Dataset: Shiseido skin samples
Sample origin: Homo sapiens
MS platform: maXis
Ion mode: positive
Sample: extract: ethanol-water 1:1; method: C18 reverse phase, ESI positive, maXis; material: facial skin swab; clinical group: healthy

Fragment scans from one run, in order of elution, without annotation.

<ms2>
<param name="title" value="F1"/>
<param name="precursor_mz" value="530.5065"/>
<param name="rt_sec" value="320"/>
<mzs>97.064 111.081 117.091 133.085 154.132 175.131 177.111 243.126 264.138 273.151 297.172 299.136 326.875 338.197 359.866 372.217 383.821 398.174 409.171 420.352 457.261 465.252 469.782 480.496 483.304 484.951 494.806 494.931 498.304 499.257 501.315 507.505 508.500 509.988 510.984 516.296</mzs>
<intensities>500 475 391 994 386 346 292 277 361 287 326 564 475 361 386 361 761 425 247 628 317 381 490 668 282 311 351 504 999 386 257 890 569 638 272 257</intensities>
</ms2>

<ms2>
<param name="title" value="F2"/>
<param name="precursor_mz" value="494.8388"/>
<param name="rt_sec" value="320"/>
<mzs>103.107 117.088 131.107 133.088 151.039 155.069 165.113 179.222 191.132 247.082 260.883 278.181 295.151 310.890 319.919 331.856 334.852 343.203 353.270 367.864 369.840 373.215 387.228 407.325 417.346 430.033 435.363 438.354 458.263 474.133 475.247 493.323</mzs>
<intensities>541 999 496 849 578 578 721 849 518 451 609 428 398 541 736 436 421 466 526 961 466 526 811 946 729 391 406 601 593 466 563 346</intensities>
</ms2>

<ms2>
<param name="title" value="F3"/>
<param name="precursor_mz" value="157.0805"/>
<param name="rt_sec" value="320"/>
<mzs>138.995 157.083</mzs>
<intensities>147 999</intensities>
</ms2>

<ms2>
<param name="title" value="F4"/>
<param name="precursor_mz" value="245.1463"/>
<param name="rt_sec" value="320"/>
<mzs>95.082 156.982 163.109 163.907 197.979 226.210 243.294 245.149</mzs>
<intensities>145 165 160 240 162 120 207 999</intensities>
</ms2>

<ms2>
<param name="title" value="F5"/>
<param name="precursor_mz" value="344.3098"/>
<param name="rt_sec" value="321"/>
<mzs>85.102 95.084 97.101 226.219 231.033 242.240 250.155 273.269 276.268 278.281 279.284 284.155 288.275 290.284 291.267 292.277 306.277 308.293 308.903 309.298 310.305 311.085 324.980 326.304 327.256 330.125 342.343 342.372 344.313</mzs>
<intensities>37 51 39 22 26 34 22 32 22 126 35 23 44 92 25 33 30 999 34 200 44 28 22 317 22 29 25 101 149</intensities>
</ms2>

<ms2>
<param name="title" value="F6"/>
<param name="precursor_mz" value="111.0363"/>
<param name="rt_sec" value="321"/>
<mzs>87.004 88.022 99.015 100.031 100.054 108.097</mzs>
<intensities>338 539 464 999 97 312</intensities>
</ms2>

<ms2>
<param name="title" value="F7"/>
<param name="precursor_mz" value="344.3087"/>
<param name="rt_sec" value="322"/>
<mzs>86.058 140.051 150.125 163.075 172.110 174.957 225.225 226.223 243.866 254.968 256.129 260.039 269.147 273.262 276.266 278.109 278.302 279.286 285.138 288.270 290.283 291.285 307.365 308.295 309.011 309.276 309.299 310.277 321.894 323.859 326.299 327.208 327.304 337.220 342.374 344.311</mzs>
<intensities>79 65 30 59 72 29 213 55 113 35 47 56 91 92 109 67 31 172 60 42 43 102 32 999 29 56 113 50 96 62 156 78 73 87 111 220</intensities>
</ms2>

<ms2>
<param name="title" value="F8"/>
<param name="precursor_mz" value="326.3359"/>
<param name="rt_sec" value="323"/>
<mzs>185.025 187.109 199.022 233.217 252.870 259.071 279.099 280.262 286.958 287.131 287.319 308.289 308.908 326.340</mzs>
<intensities>86 46 54 41 61 79 26 92 38 12 50 63 119 999</intensities>
</ms2>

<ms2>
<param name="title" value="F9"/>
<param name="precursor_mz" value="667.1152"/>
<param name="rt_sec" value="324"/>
<mzs>161.112 177.108 191.127 210.842 235.153 295.025 332.156 337.114 342.138 351.223 381.038 389.862 406.327 422.903 426.368 434.667 435.985 436.060 459.784 468.100 469.823 475.286 543.942 549.655 550.988 551.998 562.530 587.301 608.053 608.153 609.049 623.007 635.000 645.244 650.962 664.429</mzs>
<intensities>85 117 100 126 82 92 103 187 101 90 94 80 83 131 100 97 117 145 81 81 132 90 81 104 963 259 91 118 999 99 189 90 97 99 89 95</intensities>
</ms2>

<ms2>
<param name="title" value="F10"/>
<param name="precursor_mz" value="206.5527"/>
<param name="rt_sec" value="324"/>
<mzs>105.032 160.988 171.031 188.972 191.067 191.093 195.058 197.009 204.052</mzs>
<intensities>999 502 366 480 360 590 519 431 573</intensities>
</ms2>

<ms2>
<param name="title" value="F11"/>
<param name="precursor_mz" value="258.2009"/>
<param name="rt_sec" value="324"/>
<mzs>76.039 76.060 81.069 95.084 109.098 110.106 124.119 133.063 165.162 165.176 167.180 169.048 183.173 184.178 203.068 210.844 212.203 221.066 240.221</mzs>
<intensities>999 29 21 31 44 26 29 30 22 26 31 33 484 156 25 21 24 27 21</intensities>
</ms2>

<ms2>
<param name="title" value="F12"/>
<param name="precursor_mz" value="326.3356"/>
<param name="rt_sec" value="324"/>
<mzs>105.041 109.099 139.113 164.921 171.030 210.154 228.897 237.092 247.894 256.113 285.067 290.887 292.033 301.088 315.143 326.340</mzs>
<intensities>23 51 67 38 56 39 31 57 57 42 50 49 45 38 38 999</intensities>
</ms2>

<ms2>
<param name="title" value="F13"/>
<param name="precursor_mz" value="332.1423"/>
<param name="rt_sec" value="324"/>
<mzs>106.036 149.058 150.047 210.886 228.900 245.158 252.162 255.149 269.102 270.173 288.190 312.914 313.132 313.219 314.161 317.159 329.285 330.335 330.382 332.143</mzs>
<intensities>117 999 22 57 61 95 63 101 63 105 32 151 57 47 493 107 31 172 50 70</intensities>
</ms2>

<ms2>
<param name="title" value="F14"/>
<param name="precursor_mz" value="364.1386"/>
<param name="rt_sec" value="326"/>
<mzs>99.006 102.948 103.035 117.011 119.085 129.050 172.938 174.932 184.136 190.951 208.847 210.888 236.909 264.861 264.916 268.910 272.842 284.187 287.024 298.099 306.195 314.162 323.112 327.116 328.876 332.166 341.125 342.844 347.134 359.138 360.394 361.139 362.149</mzs>
<intensities>245 119 235 176 197 233 190 73 258 306 158 75 187 155 213 114 126 199 213 140 226 162 119 117 162 165 304 174 201 999 190 281 155</intensities>
</ms2>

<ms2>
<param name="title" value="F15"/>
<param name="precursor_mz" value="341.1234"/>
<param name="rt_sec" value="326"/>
<mzs>85.107 119.082 123.117 136.916 154.932 156.964 169.196 172.942 190.905 190.953 208.964 209.963 210.969 219.986 228.854 230.934 239.225 245.066 252.908 264.228 272.838 290.846 298.935 306.114 307.139 318.900 333.387 339.346 341.128</mzs>
<intensities>135 83 94 159 93 110 70 445 101 714 268 92 71 141 164 99 133 97 77 75 105 94 86 142 133 135 127 89 999</intensities>
</ms2>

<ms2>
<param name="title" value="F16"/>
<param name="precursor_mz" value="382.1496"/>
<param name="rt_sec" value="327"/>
<mzs>81.076 85.098 125.090 137.134 154.927 172.943 174.938 178.958 197.987 206.110 210.963 214.967 230.902 232.896 232.929 232.976 238.124 251.940 259.158 272.066 279.181 295.158 318.851 323.176 341.131 345.118 347.148 348.178 351.361 352.782 359.138 360.144 377.149 379.989 380.167 382.150</mzs>
<intensities>297 244 344 338 267 167 338 271 274 287 167 167 254 250 281 271 160 267 140 277 277 254 130 217 815 174 217 174 194 167 568 418 762 307 311 999</intensities>
</ms2>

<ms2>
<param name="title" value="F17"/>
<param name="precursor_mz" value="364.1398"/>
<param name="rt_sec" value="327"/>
<mzs>117.018 136.915 158.969 163.146 172.941 190.948 196.968 203.904 208.986 209.115 214.984 226.949 243.181 308.850 315.248 323.115 325.079 327.105 341.129 344.124 345.124 348.108 359.141 359.243 360.133 362.269 362.318</mzs>
<intensities>441 391 216 257 315 72 617 144 149 99 356 351 437 77 270 230 356 266 612 329 508 103 999 225 171 536 81</intensities>
</ms2>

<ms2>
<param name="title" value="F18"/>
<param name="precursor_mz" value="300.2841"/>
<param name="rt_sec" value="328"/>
<mzs>95.086 104.070 122.100 148.118 187.149 206.976 211.198 215.888 229.194 231.008 233.066 240.105 247.087 251.904 252.264 252.308 258.147 263.232 264.272 266.248 271.271 279.066 281.247 282.158 282.276 283.172 283.283 287.908</mzs>
<intensities>30 144 32 38 27 37 27 50 29 45 34 41 28 42 25 25 27 27 50 23 48 40 55 32 999 30 104 22</intensities>
</ms2>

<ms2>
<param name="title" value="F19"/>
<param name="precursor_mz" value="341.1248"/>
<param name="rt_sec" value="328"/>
<mzs>168.139 172.939 174.969 190.951 192.878 192.952 208.962 209.067 210.968 235.906 238.881 242.147 263.200 269.127 280.182 302.877 321.139 323.118 324.115 329.001 333.248 339.244 339.286 341.128</mzs>
<intensities>48 660 283 649 174 259 433 278 254 144 192 176 179 53 43 275 227 387 91 118 190 702 174 999</intensities>
</ms2>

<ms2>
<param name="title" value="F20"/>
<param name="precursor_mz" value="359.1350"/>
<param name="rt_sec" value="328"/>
<mzs>81.070 135.113 136.927 151.110 154.927 172.941 190.950 196.144 208.971 210.961 222.184 225.152 228.088 243.162 245.150 246.910 261.168 271.921 296.838 305.108 323.123 325.888 326.859 327.881 329.899 341.128 341.194 342.071 342.125 343.157 344.879 350.861 352.315 356.250 357.192</mzs>
<intensities>73 52 57 104 136 165 187 65 33 58 53 78 56 51 77 107 76 84 48 136 152 41 27 60 29 999 53 48 36 49 42 49 64 66 51</intensities>
</ms2>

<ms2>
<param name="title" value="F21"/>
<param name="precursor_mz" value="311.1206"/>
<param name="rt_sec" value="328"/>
<mzs>142.952 160.954 165.132 211.112 232.847 250.935 251.028 258.823 276.895 280.248 282.933 293.930 294.214 309.199</mzs>
<intensities>328 368 382 391 93 200 328 67 249 444 62 275 431 999</intensities>
</ms2>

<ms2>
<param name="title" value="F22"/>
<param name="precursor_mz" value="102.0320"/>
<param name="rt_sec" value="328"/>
<mzs>84.010 84.960 98.031</mzs>
<intensities>442 999 531</intensities>
</ms2>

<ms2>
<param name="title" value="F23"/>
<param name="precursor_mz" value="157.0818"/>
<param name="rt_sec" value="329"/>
<mzs>97.956 98.974 102.971 134.977 139.107 157.083</mzs>
<intensities>159 105 129 98 123 999</intensities>
</ms2>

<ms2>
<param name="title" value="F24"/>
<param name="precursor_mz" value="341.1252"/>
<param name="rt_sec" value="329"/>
<mzs>121.100 136.922 163.071 190.956 208.966 218.012 240.226 243.081 248.196 254.881 278.094 284.856 287.192 301.146 306.111 323.114 323.245 324.938 330.376 330.819 330.906 332.876 334.673 339.243 341.130</mzs>
<intensities>295 204 299 822 134 265 366 231 262 137 198 323 207 238 186 216 204 100 301 174 308 332 378 311 999</intensities>
</ms2>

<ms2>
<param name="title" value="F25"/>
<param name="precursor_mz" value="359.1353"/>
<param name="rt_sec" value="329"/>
<mzs>120.089 127.040 128.156 130.050 154.935 169.058 172.940 190.954 191.101 226.088 226.895 239.943 244.082 262.920 299.897 301.886 322.319 322.849 323.114 331.391 340.891 341.028 341.129 341.223 341.858 342.199 357.189 359.135</mzs>
<intensities>498 332 282 431 251 109 268 240 314 219 290 516 233 226 568 127 180 184 120 424 325 184 999 46 215 254 342 508</intensities>
</ms2>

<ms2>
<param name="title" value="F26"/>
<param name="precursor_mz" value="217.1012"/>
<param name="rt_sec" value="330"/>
<mzs>174.097 192.978 217.102</mzs>
<intensities>96 157 999</intensities>
</ms2>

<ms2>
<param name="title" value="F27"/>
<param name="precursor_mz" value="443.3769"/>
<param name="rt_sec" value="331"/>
<mzs>98.004 133.063 133.084 147.128 188.066 190.015 226.946 233.072 237.213 240.915 248.228 263.073 271.993 282.240 287.901 289.973 294.278 317.141 319.875 321.290 322.271 326.246 351.970 352.187 354.299 354.909 355.286 376.837 378.974 393.354 411.354 412.359 413.243 413.355 425.372 425.817</mzs>
<intensities>162 209 119 137 236 193 110 146 175 110 128 289 272 211 157 229 283 141 207 388 696 188 110 112 837 112 224 195 166 229 999 552 171 117 245 130</intensities>
</ms2>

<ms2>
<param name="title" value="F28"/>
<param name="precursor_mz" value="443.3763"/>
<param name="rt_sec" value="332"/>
<mzs>136.116 175.130 191.130 195.159 205.108 224.079 246.113 254.872 271.935 309.059 313.333 319.283 323.282 327.124 354.295 354.831 357.860 361.230 370.372 379.332 382.406 391.214 393.313 394.858 395.008 399.828 404.680 410.181 411.356 412.370 416.165 425.236 425.371 426.287 436.330 438.465</mzs>
<intensities>342 372 398 678 392 474 489 336 342 418 357 235 285 408 683 342 352 438 224 285 408 362 275 199 275 530 525 326 999 382 219 239 250 326 500 357</intensities>
</ms2>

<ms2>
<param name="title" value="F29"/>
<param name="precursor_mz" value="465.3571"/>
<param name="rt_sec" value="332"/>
<mzs>143.102 147.101 225.159 235.149 241.068 249.016 255.156 265.865 269.161 270.108 298.835 303.305 306.174 314.849 319.277 348.266 353.120 353.162 366.141 374.803 375.803 389.843 391.231 392.264 392.827 394.180 394.870 417.881 428.837 438.162 443.832 446.848 446.875 455.384 465.360</mzs>
<intensities>194 211 107 186 149 158 143 292 143 169 162 248 158 66 147 177 109 122 154 92 126 169 100 139 186 288 164 166 132 120 265 186 164 70 999</intensities>
</ms2>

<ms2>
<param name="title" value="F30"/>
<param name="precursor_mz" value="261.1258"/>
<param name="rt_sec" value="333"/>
<mzs>111.115 125.127 189.161 199.168 244.987 259.283 259.308</mzs>
<intensities>916 447 74 178 282 999 356</intensities>
</ms2>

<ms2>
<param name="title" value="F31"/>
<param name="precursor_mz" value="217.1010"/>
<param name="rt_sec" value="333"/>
<mzs>93.069 140.066 207.134 217.103</mzs>
<intensities>31 112 39 999</intensities>
</ms2>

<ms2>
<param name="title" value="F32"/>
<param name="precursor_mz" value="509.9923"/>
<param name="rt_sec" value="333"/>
<mzs>116.950 117.091 131.109 147.102 163.073 165.135 186.024 230.020 233.075 238.946 247.125 279.925 281.939 306.356 319.161 319.928 321.918 347.155 357.794 374.817 386.712 397.747 411.851 423.140 431.758 436.817 456.033 464.053 474.962 481.829 498.485 498.522 500.490 507.499 508.001 508.482</mzs>
<intensities>117 331 190 246 116 142 114 117 159 151 124 109 117 143 122 117 167 170 191 172 138 117 129 122 146 130 130 150 109 119 170 254 111 999 439 125</intensities>
</ms2>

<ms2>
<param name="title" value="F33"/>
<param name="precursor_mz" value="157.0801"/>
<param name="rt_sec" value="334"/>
<mzs>102.971 113.099 139.118 157.081</mzs>
<intensities>308 38 216 999</intensities>
</ms2>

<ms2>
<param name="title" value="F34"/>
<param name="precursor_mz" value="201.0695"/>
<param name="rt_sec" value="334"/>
<mzs>102.090 159.089 188.102 188.978</mzs>
<intensities>799 736 999 515</intensities>
</ms2>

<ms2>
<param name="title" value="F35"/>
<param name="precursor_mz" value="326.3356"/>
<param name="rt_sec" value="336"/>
<mzs>93.072 163.108 165.091 195.104 197.129 238.281 241.077 280.260 284.192 286.280 286.888 309.376 324.063</mzs>
<intensities>851 683 623 782 999 188 148 623 356 692 742 267 970</intensities>
</ms2>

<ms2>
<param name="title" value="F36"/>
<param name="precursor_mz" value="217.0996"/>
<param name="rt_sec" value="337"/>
<mzs>173.022 195.111 212.922 217.103</mzs>
<intensities>119 115 48 999</intensities>
</ms2>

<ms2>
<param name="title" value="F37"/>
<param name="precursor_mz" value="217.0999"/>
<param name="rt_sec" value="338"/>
<mzs>150.087 192.112 210.998</mzs>
<intensities>853 999 658</intensities>
</ms2>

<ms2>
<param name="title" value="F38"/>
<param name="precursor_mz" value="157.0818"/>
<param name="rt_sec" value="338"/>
<mzs>84.957 106.043 119.960 138.987 151.985 157.083</mzs>
<intensities>81 110 87 25 34 999</intensities>
</ms2>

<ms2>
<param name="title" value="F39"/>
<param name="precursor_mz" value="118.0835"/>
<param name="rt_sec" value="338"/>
<mzs>82.016 99.386 118.087</mzs>
<intensities>274 137 999</intensities>
</ms2>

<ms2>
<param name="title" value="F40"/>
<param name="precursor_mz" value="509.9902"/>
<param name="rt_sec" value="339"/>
<mzs>150.133 165.014 200.935 221.150 245.932 247.169 262.136 272.884 274.162 283.164 286.873 306.872 308.899 319.940 323.966 335.107 339.937 359.866 361.177 370.884 397.932 398.280 408.362 420.919 432.799 433.966 451.489 452.859 453.950 458.526 490.847 492.822 498.482 507.495 507.998 508.359</mzs>
<intensities>104 135 157 170 89 185 108 135 147 136 123 110 170 172 110 115 115 120 148 99 98 163 118 98 101 118 185 106 219 158 115 194 187 999 135 200</intensities>
</ms2>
